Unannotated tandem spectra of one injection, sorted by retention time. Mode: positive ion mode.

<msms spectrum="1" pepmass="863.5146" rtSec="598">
<masses>366.147 365.133 858.625 238.830 840.810 337.115 837.245 317.897 861.070 362.938 860.182 728.553 802.928 860.605 456.850 827.534 861.800 365.247 378.906 286.987 377.239 453.152 294.942 521.387 566.883 833.822 522.394 809.761 226.949 804.852 860.715 577.480 860.095 860.299 733.116</masses>
<heights>100.0 75.0 61.5 60.4 57.3 52.1 50.0 49.0 49.0 46.9 46.9 45.8 45.8 45.8 44.8 42.7 42.7 41.7 41.7 40.6 40.6 39.6 38.5 38.5 37.5 36.5 35.4 35.4 34.4 34.4 34.4 33.3 33.3 33.3 32.3</heights>
</msms>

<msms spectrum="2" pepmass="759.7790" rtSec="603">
<masses>288.925 729.213 226.945 350.902 508.408 300.922 577.838 570.789 641.749 529.129 628.847 282.918 622.842 690.804 750.434</masses>
<heights>100.0 44.1 41.2 38.2 37.3 32.3 29.4 27.4 26.5 25.5 24.5 20.6 15.7 13.7 4.9</heights>
</msms>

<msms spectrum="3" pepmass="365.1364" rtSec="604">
<masses>158.958 182.057 232.933 327.388 297.973 294.924 213.162</masses>
<heights>100.0 93.2 86.3 86.3 81.8 61.3 45.4</heights>
</msms>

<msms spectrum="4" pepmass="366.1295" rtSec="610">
<masses>277.192 214.926 181.120 119.011 271.135 167.171</masses>
<heights>100.0 97.7 80.0 77.8 57.8 44.4</heights>
</msms>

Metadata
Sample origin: Homo sapiens
MS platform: maXis
Preparation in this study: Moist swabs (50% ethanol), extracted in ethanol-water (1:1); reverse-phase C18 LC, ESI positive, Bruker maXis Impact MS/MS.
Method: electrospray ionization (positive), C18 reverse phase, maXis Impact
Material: skin swab
Extract: ethanol-water (1:1)
Clinical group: healthy
Title: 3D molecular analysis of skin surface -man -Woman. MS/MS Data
